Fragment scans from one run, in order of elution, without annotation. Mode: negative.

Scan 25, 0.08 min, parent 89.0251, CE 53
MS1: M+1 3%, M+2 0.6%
> 89.0250=100.00
> 87.0093=1.85
> 71.0139=3.10
> 70.0742=1.01
> 55.9880=0.87

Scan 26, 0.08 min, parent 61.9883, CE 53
> 61.9883=100.00

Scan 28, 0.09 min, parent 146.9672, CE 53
> 61.9883=100.00

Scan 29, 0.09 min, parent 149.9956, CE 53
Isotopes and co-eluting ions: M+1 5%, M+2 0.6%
> 149.9960=94.58
> 106.0055=100.00
> 100.3850=43.73
> 68.1932=41.38
> 64.4658=34.79

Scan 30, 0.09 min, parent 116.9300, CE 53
> 116.9299=69.58
> 99.9268=100.00
> 91.9735=3.71
> 70.9181=3.29

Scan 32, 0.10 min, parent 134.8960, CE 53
> 134.8959=100.00
> 99.9267=63.48
> 98.8744=7.64

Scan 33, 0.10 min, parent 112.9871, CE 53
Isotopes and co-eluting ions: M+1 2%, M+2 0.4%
> 91.9757=17.60
> 74.6885=12.85
> 68.9958=100.00
> 53.4504=13.94

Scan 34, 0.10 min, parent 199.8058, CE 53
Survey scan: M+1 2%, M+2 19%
> 199.8064=60.84
> 164.8372=100.00
> 162.8407=86.96
> 135.8270=30.30
> 121.9416=30.08
> 91.9765=38.04

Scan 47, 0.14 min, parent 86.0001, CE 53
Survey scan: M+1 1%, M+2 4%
> 86.0002=100.00
> 78.2989=17.31
> 67.3154=18.47
> 54.0964=17.49
> 50.1310=15.11

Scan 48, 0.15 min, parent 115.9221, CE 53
> 115.9224=91.02
> 99.9268=100.00
> 75.6990=78.08
> 67.0122=63.57
> 62.7952=57.32
> 61.2681=60.45

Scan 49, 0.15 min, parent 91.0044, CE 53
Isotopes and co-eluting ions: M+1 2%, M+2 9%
> 52.6565=100.00
> 50.9862=98.10

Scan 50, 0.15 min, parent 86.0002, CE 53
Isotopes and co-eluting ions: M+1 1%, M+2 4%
> 82.3864=91.76
> 72.1552=82.65
> 66.2427=100.00
> 61.3004=88.52

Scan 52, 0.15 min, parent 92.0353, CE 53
> 92.0355=100.00
> 62.3135=47.14
> 54.2248=40.11
> 54.0759=38.79
> 51.2527=39.28

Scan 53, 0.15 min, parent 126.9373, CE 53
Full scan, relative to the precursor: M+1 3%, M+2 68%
> 102.0866=28.10
> 82.9466=100.00
> 61.3860=25.83
> 60.1859=23.67
> 53.2902=23.28
> 51.1668=23.74

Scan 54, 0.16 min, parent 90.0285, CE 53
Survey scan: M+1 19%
> 90.0286=100.00
> 65.2332=36.77

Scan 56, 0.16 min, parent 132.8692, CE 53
> 132.8692=100.00
> 107.2282=24.43
> 96.0189=21.33
> 71.4566=26.17
> 71.2366=22.14
> 68.1423=19.67
> 52.1022=21.22

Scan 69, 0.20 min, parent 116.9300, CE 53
> 61.0331=95.56
> 55.1795=91.46
> 54.0375=100.00
> 50.5670=89.99

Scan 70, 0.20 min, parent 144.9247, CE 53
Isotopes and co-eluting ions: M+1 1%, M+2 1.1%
> 140.1215=91.21
> 115.9213=100.00
> 91.9734=96.09
> 85.8913=89.21
> 77.1118=87.55
> 73.0842=80.66
> 70.9425=77.98
> 59.0018=80.27

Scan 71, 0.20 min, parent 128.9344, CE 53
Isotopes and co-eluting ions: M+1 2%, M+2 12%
> 117.2482=100.00
> 75.2789=88.33
> 71.0922=94.29
> 58.0610=81.45
> 50.5119=97.41

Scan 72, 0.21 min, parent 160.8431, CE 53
> 160.8435=84.13
> 126.2610=67.48
> 126.2040=77.93
> 116.9307=100.00
> 105.3368=73.93
> 70.1634=56.35
> 64.4094=61.77

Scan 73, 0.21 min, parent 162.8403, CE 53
> 162.8410=100.00
> 109.0236=40.99
> 85.0846=35.77
> 61.9882=65.58

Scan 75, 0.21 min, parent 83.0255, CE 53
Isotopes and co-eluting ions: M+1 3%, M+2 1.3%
> 83.0255=100.00
> 68.1711=64.99
> 50.5613=51.32

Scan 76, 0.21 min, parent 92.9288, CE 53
> 92.9291=100.00
> 89.1596=60.48
> 51.2606=48.17
> 50.8717=55.38

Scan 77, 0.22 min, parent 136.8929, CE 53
> 136.8930=100.00
> 99.9267=47.88
> 93.0461=19.46
> 93.0356=26.76

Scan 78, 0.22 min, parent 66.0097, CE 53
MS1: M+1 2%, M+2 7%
> 66.0097=100.00
> 63.1854=4.08
> 59.0310=5.32
> 54.9133=3.78
> 52.0910=4.53

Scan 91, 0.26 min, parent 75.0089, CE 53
> 75.0089=100.00
> 66.5182=38.60
> 50.9919=33.98

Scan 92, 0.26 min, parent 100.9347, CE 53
> 100.9349=100.00
> 98.2423=58.53
> 72.1105=45.18
> 66.2938=44.08
> 64.6904=43.87
> 62.7385=44.63
> 55.0165=42.21

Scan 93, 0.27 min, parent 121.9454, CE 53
> 99.8456=13.02
> 68.9171=12.55
> 61.9881=100.00
> 55.1498=12.55

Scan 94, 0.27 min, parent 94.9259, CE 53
> 90.5407=100.00
> 82.9175=88.96
> 70.4042=92.33
> 61.3897=91.21
> 58.3305=95.75
> 52.6978=94.19

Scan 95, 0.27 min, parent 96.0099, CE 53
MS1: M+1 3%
> 91.0114=40.50
> 70.5857=39.62
> 68.0141=100.00
> 64.7342=36.79
> 60.1439=41.11
> 50.0032=75.98

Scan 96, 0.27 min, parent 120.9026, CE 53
> 111.9829=86.52
> 101.5777=79.15
> 91.9771=100.00
> 88.2306=76.90
> 78.3786=96.68
> 68.8682=77.44
> 61.2352=74.56
> 56.5833=81.54
> 54.5952=81.40

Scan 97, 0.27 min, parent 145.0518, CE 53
> 133.4834=78.42
> 129.8075=76.27
> 121.8235=81.54
> 116.5955=80.18
> 115.9221=100.00
> 108.2506=81.93
> 105.4692=80.32
> 100.5542=80.03
> 99.9990=72.27
> 67.7926=63.48
> 58.8813=69.58
> 57.5897=72.07
> 57.1893=76.90
> 56.8435=63.18

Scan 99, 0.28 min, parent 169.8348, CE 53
> 144.7191=36.69
> 134.8668=100.00
> 116.3108=32.20
> 92.3417=29.42
> 88.0902=32.64
> 74.6277=32.50
> 65.7311=27.64
> 63.7653=25.93
> 51.9416=26.61

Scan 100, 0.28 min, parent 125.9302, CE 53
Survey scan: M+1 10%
> 108.7990=100.00
> 96.1243=69.43
> 91.7818=67.92
> 87.0774=64.79
> 83.1983=66.16
> 78.9217=71.68
> 72.1908=67.48
> 56.5984=56.20

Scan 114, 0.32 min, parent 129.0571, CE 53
> 91.9735=100.00
> 86.9072=74.07
> 77.0419=74.85
> 63.8895=63.67
> 54.9541=75.59

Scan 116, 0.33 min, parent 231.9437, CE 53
> 123.8645=41.21
> 107.1006=38.96
> 103.0630=37.60
> 95.9221=36.50
> 91.9720=40.16
> 61.9882=100.00
> 52.9287=34.79
> 51.9676=32.81

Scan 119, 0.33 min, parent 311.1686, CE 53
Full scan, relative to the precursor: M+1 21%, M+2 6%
> 311.1677=64.16
> 183.0125=100.00
> 119.0515=65.53
> 79.9578=38.01

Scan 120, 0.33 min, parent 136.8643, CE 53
> 130.6884=93.88
> 106.3553=94.91
> 97.9118=86.65
> 95.1391=90.78
> 77.5994=89.51
> 77.4561=100.00
> 68.7077=88.63
> 58.5516=81.28
> 56.8126=82.99

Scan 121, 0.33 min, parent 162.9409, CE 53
> 143.0352=45.56
> 113.1231=39.14
> 67.0589=40.92
> 61.9882=100.00
> 53.9460=39.40

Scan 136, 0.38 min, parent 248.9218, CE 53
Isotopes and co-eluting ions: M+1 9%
> 231.2867=94.04
> 172.0424=100.00
> 163.8786=89.31
> 78.0150=81.10
> 66.0197=75.05
> 63.0413=74.46
> 62.0138=75.63

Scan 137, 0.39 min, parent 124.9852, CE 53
> 83.5268=63.82
> 81.2045=62.30
> 78.0333=55.52
> 71.1598=53.81
> 71.1472=50.34
> 61.9882=100.00
> 53.3352=53.56
> 51.6478=48.54

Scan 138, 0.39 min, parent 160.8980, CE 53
> 121.2832=54.83
> 116.9299=100.00
> 107.1405=58.40
> 85.1478=53.56

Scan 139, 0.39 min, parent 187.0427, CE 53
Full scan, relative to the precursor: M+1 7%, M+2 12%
> 187.0427=69.43
> 135.3345=42.63
> 115.0224=100.00
> 105.1674=47.27
> 90.2961=46.36
> 65.7458=46.09
> 59.7305=38.35
> 52.1317=46.12
> 51.9172=34.40
> 50.2143=40.43

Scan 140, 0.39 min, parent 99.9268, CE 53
> 99.9266=100.00

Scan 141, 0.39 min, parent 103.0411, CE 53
> 87.1608=100.00
> 84.6870=87.16
> 76.0691=90.23
> 71.9147=82.62
> 50.7205=66.11

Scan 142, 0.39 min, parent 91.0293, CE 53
> 74.1629=91.60
> 71.7058=100.00
> 59.7288=77.49

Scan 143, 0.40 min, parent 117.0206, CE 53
> 99.9266=100.00
> 96.4021=5.56
> 87.7183=6.06
> 73.0296=11.04
> 70.8428=4.97
> 63.6468=6.38
> 52.8826=5.82

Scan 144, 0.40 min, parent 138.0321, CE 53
> 119.1885=99.41
> 77.4679=100.00
> 68.4996=91.60
> 52.5650=84.67

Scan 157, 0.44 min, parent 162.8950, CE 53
> 98.7904=85.45
> 76.8885=100.00
> 69.3583=83.28
> 66.9688=91.49
> 57.2042=88.42

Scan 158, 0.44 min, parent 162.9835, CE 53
> 74.9023=69.14
> 61.9881=100.00
> 59.9933=66.70
> 50.0132=57.81

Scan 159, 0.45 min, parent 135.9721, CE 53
> 88.1400=100.00
> 73.1882=81.95
> 67.4725=78.27
> 65.7164=87.65
> 62.5364=76.84
> 51.8998=73.16

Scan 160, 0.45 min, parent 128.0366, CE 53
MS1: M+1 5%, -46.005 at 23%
> 114.2088=92.82
> 95.5185=86.57
> 85.6766=100.00
> 84.6602=88.33
> 67.6653=75.20
> 64.7704=75.00
> 60.9013=73.39

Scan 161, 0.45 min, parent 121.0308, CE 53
> 111.0991=92.58
> 80.2467=96.58
> 78.7859=100.00
> 56.8565=80.13

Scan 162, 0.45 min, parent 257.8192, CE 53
> 193.0515=100.00
> 151.3083=87.45
> 132.1199=87.60
> 124.1269=88.87
> 94.8473=86.96
> 93.6586=90.23
> 74.5836=95.80
> 66.2113=92.68
> 51.3588=71.53

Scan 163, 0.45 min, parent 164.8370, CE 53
> 153.1754=75.05
> 130.2606=95.90
> 122.2982=87.60
> 112.9696=100.00
> 71.3756=75.10
> 59.4079=73.83

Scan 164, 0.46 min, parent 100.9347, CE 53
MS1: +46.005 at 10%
> 91.9744=100.00
> 84.1097=86.43
> 82.9235=90.62
> 65.0396=86.82

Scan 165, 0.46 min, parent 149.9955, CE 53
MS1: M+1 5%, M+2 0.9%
> 125.7981=94.73
> 102.6227=100.00
> 71.4959=79.79
> 58.5539=90.72
> 55.5404=78.91

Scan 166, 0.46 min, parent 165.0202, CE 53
> 119.4743=96.90
> 88.1867=100.00
> 73.9765=93.40
> 59.9166=84.88
> 58.2664=88.26
> 57.8672=93.85

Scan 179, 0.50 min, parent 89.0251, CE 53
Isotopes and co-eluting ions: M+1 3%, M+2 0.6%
> 89.0251=100.00
> 87.0093=2.08
> 71.0140=3.15

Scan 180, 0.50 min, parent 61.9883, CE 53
> 61.9883=100.00

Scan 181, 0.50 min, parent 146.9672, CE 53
> 61.9882=100.00

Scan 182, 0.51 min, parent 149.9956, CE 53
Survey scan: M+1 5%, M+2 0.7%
> 149.9949=96.48
> 106.8394=60.11
> 106.0059=100.00
> 82.2661=47.97
> 64.8002=56.93
> 60.3356=51.46

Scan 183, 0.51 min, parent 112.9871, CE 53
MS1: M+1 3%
> 74.9910=14.05
> 68.9957=100.00
> 62.9796=14.36
> 54.0659=13.13
> 51.9914=14.92

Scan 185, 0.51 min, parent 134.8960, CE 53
> 134.8959=100.00
> 99.9269=70.61
> 71.9153=10.49

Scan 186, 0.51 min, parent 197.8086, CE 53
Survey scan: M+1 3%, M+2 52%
> 197.8090=47.90
> 162.8531=25.46
> 162.8401=100.00
> 130.1473=25.83

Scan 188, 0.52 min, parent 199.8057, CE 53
> 164.8371=92.58
> 162.8401=100.00
> 93.1868=67.77
> 91.6084=68.99
> 75.3021=86.43

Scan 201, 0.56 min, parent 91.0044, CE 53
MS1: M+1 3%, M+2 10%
> 84.3994=100.00
> 80.2925=92.53
> 75.9827=99.71
> 61.9556=87.65
> 58.2876=98.83

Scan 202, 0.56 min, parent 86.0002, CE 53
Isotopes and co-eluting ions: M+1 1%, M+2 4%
> 86.0001=100.00
> 82.8343=14.49
> 70.7139=14.89
> 66.2076=15.59
> 64.8639=13.00

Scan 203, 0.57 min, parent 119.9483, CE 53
> 115.9968=4.95
> 62.9743=3.59
> 61.9882=100.00
> 58.0794=3.99

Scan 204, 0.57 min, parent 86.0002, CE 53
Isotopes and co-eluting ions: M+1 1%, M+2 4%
> 81.9321=95.80
> 67.1694=100.00

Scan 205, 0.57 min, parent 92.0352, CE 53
> 92.0354=100.00
> 75.3993=23.35
> 65.7687=20.92
> 54.4110=21.83

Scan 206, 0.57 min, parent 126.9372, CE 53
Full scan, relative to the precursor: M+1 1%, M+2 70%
> 125.1221=28.49
> 111.1480=34.52
> 101.1065=25.12
> 82.9467=100.00
> 50.9177=24.84

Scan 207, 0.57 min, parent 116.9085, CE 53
> 99.9268=100.00
> 97.1825=6.29
> 73.0298=10.51
> 71.5497=6.45
> 67.7937=6.79
> 54.1960=5.40

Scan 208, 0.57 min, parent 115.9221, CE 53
> 99.9270=100.00
> 86.3337=45.09
> 85.4753=45.80
> 81.0180=44.53
> 74.6903=43.87
> 74.4732=40.82
> 73.7393=42.53
> 70.0042=44.51
> 62.5655=46.58
> 52.7288=40.26

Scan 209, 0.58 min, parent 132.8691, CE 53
> 132.8692=100.00
> 120.4404=27.95
> 90.3512=23.62
> 70.7158=24.61
> 60.3376=17.69
> 55.2420=21.47
> 54.3733=22.80
> 52.2495=22.79
> 51.2477=18.64

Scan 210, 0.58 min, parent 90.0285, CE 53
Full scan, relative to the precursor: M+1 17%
> 90.0286=100.00
> 88.0464=43.55
> 79.7418=43.68
> 70.5978=42.04
> 56.3218=40.67
> 51.0747=35.23

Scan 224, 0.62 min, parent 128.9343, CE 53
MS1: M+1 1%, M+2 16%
> 113.6231=100.00
> 103.6360=86.47

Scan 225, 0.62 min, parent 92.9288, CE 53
> 77.6009=43.90
> 65.0144=100.00
> 52.1675=36.08

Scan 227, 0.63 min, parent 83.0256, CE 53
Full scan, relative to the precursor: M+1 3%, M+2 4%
> 83.0255=100.00
> 73.4954=34.20
> 67.4392=39.62
> 59.5239=32.76
> 56.0226=33.52

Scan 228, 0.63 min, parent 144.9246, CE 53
> 137.8268=53.12
> 115.9224=100.00
> 104.5330=58.84
> 101.7059=60.06
> 55.3642=42.11

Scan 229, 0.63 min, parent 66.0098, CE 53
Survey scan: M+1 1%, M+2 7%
> 66.0097=100.00
> 57.2120=3.81

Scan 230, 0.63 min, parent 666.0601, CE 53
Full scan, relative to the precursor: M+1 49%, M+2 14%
> 666.0556=100.00
> 249.0549=21.48
> 184.0412=74.61
> 99.9269=36.57

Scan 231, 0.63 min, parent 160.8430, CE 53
> 160.8430=71.09
> 141.4102=65.48
> 96.1538=69.92
> 91.9754=100.00
> 77.1493=63.09
> 62.6551=62.06
> 61.9757=60.89
> 58.7392=53.91
> 56.5239=66.26

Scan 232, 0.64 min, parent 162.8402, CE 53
> 145.5998=92.82
> 143.3383=99.85
> 124.0124=86.13
> 81.2890=77.83
> 71.4901=71.68
> 69.0356=85.40
> 61.9883=100.00

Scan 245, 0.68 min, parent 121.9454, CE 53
> 120.1360=25.88
> 87.8854=29.05
> 61.9883=100.00
> 55.2402=23.83
> 54.4358=24.19
> 51.8342=21.40
> 50.8337=23.12

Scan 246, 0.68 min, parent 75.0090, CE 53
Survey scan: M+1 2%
> 75.0090=100.00
> 71.3579=35.21
> 70.9792=36.23
> 58.4271=40.14
> 55.7230=34.38
> 51.2053=38.33

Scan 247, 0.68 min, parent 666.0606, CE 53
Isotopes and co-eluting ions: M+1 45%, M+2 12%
> 579.4093=31.86
> 319.7573=28.86
> 184.0412=48.71
> 158.1319=29.13
> 99.9265=30.25
> 91.9756=100.00

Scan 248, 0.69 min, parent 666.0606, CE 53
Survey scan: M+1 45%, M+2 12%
> 190.9780=55.81
> 181.1537=54.83
> 91.9739=100.00
> 61.0882=44.65

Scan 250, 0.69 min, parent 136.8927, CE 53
> 136.8927=100.00
> 133.1137=74.40
> 93.0428=80.15
> 73.8754=72.12
> 54.0151=75.09

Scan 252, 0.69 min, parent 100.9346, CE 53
> 66.8360=100.00
> 60.8621=99.17
> 56.4416=79.71

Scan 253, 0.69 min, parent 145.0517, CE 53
> 134.8926=64.65
> 115.9222=100.00
> 99.8732=69.48
> 87.0355=81.79
> 83.0506=72.85
> 55.9335=63.33

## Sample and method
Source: Rattus norvegicus
Acquired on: Thermo Q Exactive Orbitrap
Sample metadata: material: serum; health: chronic social isolation (depression model); dose: 15 mg/kg/day; time: 3 weeks treatment; treatment: fluoxetine; group: Chronic social isolation
Dataset: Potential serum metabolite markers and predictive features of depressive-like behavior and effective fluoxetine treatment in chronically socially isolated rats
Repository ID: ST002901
